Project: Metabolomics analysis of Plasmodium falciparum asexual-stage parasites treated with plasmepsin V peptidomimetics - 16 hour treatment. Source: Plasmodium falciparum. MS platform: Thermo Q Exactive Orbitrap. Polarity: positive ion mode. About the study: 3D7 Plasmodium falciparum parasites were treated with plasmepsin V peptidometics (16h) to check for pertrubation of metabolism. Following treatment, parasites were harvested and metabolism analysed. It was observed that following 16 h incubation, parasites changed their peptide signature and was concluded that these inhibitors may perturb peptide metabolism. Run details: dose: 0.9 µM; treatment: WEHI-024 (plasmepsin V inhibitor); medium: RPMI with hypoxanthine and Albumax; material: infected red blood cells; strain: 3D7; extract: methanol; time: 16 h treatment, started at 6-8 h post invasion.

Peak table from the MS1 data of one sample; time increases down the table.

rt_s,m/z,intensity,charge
781,344.147,3.9e4,-
781,328.133,3.8e4,-
782,99.044,1.1e5,-
782,300.204,7.1e4,-
782,196.081,7.0e4,-
783,290.134,1.4e5,-
783,312.116,5.3e4,-
783,246.108,4.8e4,-
783,352.039,4.8e4,-
783,280.162,3.6e4,-
783,435.330,3.4e4,-
784,327.129,2.2e5,-
784,188.035,1.5e5,-
784,336.066,1.4e5,1
784,617.220,1.0e5,1
785,224.113,2.5e5,1
785,424.105,1.0e5,-
785,309.129,7.5e4,-
785,251.075,3.5e4,-
786,212.078,9.2e4,-
786,367.137,4.9e4,-
786,277.730,4.1e4,-
787,401.176,3.2e5,1
787,222.097,1.8e5,-
787,204.086,1.1e5,-
787,330.058,1.1e5,-
787,204.009,7.8e4,-
787,354.096,5.6e4,-
787,158.154,4.9e4,-
787,296.918,4.4e4,-
787,332.257,3.5e4,-
787,138.055,3.3e4,-
788,246.133,5.2e4,-
788,203.139,3.9e4,-
788,249.205,3.5e4,-
789,189.123,1.4e5,-
789,429.208,8.4e4,-
790,229.093,4.5e4,-
790,189.037,4.0e4,-
791,212.033,5.6e4,-
791,172.097,3.5e4,-
792,184.920,6.0e4,-
792,280.092,5.9e4,-
792,167.106,3.3e4,-
793,144.927,1.8e5,-
793,267.048,4.4e4,-
793,412.795,4.2e4,-
793,232.129,4.2e4,-
794,262.085,1.7e5,-
794,340.339,6.9e4,-
794,413.790,6.5e4,-
794,250.891,4.6e4,-
794,498.401,4.0e4,-
794,280.162,3.9e4,-
794,265.180,3.4e4,-
795,130.966,6.8e4,-
795,227.199,5.7e4,-
797,252.144,1.1e5,-
797,217.070,1.0e5,-
797,239.139,8.7e4,-
797,150.026,8.0e4,-
797,185.044,6.4e4,-
797,227.138,4.3e4,-
797,151.032,3.7e4,-
797,113.334,3.5e4,-
797,249.205,3.3e4,-
797,230.247,3.3e4,-
798,335.064,7.7e4,-
799,414.140,5.3e4,-
799,130.050,4.4e4,-
799,255.026,3.5e4,-
800,167.034,2.7e5,-
800,392.033,2.2e5,-
800,145.049,1.5e5,-
800,247.092,1.1e5,-
800,251.164,9.7e4,-
800,194.084,9.0e4,-
800,127.039,8.8e4,-
800,247.128,8.7e4,-
800,383.115,7.7e4,-
800,186.124,6.3e4,-
800,183.065,5.8e4,-
800,199.169,5.8e4,-
800,151.096,5.7e4,-
800,175.119,5.5e4,-
800,130.159,5.1e4,-
800,429.989,4.9e4,-
800,226.128,4.7e4,-
800,215.175,3.9e4,-
801,255.107,2.5e5,-
801,408.008,1.2e5,-
801,212.135,1.1e5,-
801,212.061,1.0e5,-
801,340.191,6.6e4,-
801,88.075,6.0e4,-
801,212.176,5.7e4,-
802,386.026,1.8e5,-
802,300.165,1.1e5,-
802,162.076,5.5e4,-
802,695.131,3.9e4,-
802,717.114,3.7e4,-
803,414.016,7.6e4,-
803,488.177,6.8e4,-
803,234.096,5.2e4,-
803,326.280,4.8e4,-
803,181.090,4.3e4,-
804,247.079,6.0e4,-
804,220.106,5.3e4,-
804,199.100,4.5e4,-
805,813.682,7.8e4,1
805,212.068,7.5e4,-
805,1055.139,6.3e4,-
805,342.073,2.3e5,-
805,426.047,1.2e5,-
805,100.112,9.0e4,-
805,564.050,7.9e4,-
805,453.277,7.8e4,-
805,242.123,5.8e4,-
805,340.315,5.6e4,-
805,1012.180,5.4e4,-
805,351.158,5.1e4,-
806,136.062,2.5e5,-
806,214.100,2.0e5,-
806,212.112,1.3e5,-
806,212.122,1.1e5,-
806,209.069,1.1e5,-
806,343.552,9.1e4,-
806,1033.159,8.2e4,-
806,263.052,6.4e4,-
806,385.130,4.8e4,-
806,792.058,4.6e4,-
806,676.108,4.5e4,-
806,246.181,4.4e4,-
806,170.057,4.3e4,-
806,1071.108,4.2e4,-
807,708.078,2.4e5,1
807,461.271,1.8e5,1
807,251.054,1.0e5,-
807,716.066,1.0e5,-
807,226.180,5.9e4,-
807,212.011,5.8e4,-
807,154.134,5.1e4,-
808,360.223,1.6e5,-
808,252.048,1.2e5,-
808,1011.177,1.1e5,-
808,1015.142,7.0e4,-
808,713.563,6.4e4,-
808,848.637,6.1e4,-
808,878.604,4.4e4,-
809,352.117,2.6e5,-
809,349.117,2.0e5,-
809,212.116,1.5e5,-
809,236.080,1.1e5,-
809,697.087,1.1e5,2
809,365.083,6.0e4,-
809,160.097,5.9e4,-
810,675.106,3.0e5,-
810,428.034,2.8e5,1
810,166.050,2.7e5,-
810,244.092,1.2e5,-
810,215.094,1.1e5,-
810,247.140,7.7e4,-
810,132.102,7.6e4,-
810,1047.617,7.0e4,-
810,544.072,6.7e4,-
810,1037.131,6.2e4,2
810,97.025,4.7e4,-
811,524.057,3.1e5,1
811,724.050,2.2e5,-
811,705.075,1.6e5,-
811,686.597,1.2e5,-
811,97.029,1.2e5,-
811,1036.628,1.0e5,1
811,351.250,8.2e4,-
811,585.166,5.0e4,-
811,136.056,4.8e4,-
812,1006.660,1.9e5,2
812,212.074,1.7e5,-
812,1017.651,1.5e5,2
812,815.698,1.3e5,1
812,1025.640,1.2e5,2
812,416.156,1.2e5,-
812,713.061,1.2e5,-
813,694.083,2.7e5,2
813,683.090,1.4e5,2
813,995.667,9.1e4,-
813,168.076,5.0e4,-
814,543.071,2.9e5,-
814,235.021,2.8e5,-
814,179.055,2.8e5,-
814,675.606,1.8e5,-
814,179.107,1.6e5,-
814,1014.645,1.1e5,-
814,205.118,9.7e4,-
814,114.091,8.5e4,-
814,1044.616,7.7e4,-
814,724.554,7.4e4,-
814,173.081,7.0e4,-
814,547.210,6.9e4,-
814,721.046,6.1e4,-
